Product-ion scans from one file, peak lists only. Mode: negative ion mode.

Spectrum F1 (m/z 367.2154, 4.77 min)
367.2155:100

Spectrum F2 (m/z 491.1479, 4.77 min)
491.1492:100 491.2384:18 491.3222:9

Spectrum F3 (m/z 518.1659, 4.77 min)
491.1479:100 492.1513:28 493.1444:33 494.1479:9 518.1659:16

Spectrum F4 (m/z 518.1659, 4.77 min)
61.9881:100

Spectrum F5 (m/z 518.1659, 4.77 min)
61.9880:100 518.1650:5

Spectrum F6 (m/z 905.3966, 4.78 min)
905.3973:100

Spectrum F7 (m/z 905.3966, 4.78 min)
87.0087:10 449.2183:100

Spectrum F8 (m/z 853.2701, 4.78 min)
67.0186:22 163.0037:23 175.0402:21 209.0610:17 211.0767:17 227.0714:17 237.0553:19 255.0665:63 281.0456:54 283.0612:100 297.0406:19 315.0510:26 353.1032:34 385.0930:88

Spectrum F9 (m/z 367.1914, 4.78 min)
87.0087:4 94.9808:4 151.0765:2 161.0973:3 265.1602:4 267.1758:2 271.1709:4 295.2072:3 305.1909:8 308.1783:5 309.1496:4 323.2017:13 349.1773:2 367.1955:100

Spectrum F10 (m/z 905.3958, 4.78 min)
87.0087:9 449.2183:100

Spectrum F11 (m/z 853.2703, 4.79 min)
151.0401:23 163.0038:31 177.0194:24 253.0506:13 255.0663:15 281.0455:54 283.0612:70 297.0404:20 315.0512:35 351.0874:14 353.1029:32 385.0930:100 397.0895:66 853.2722:33

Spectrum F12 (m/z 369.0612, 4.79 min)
369.0613:100
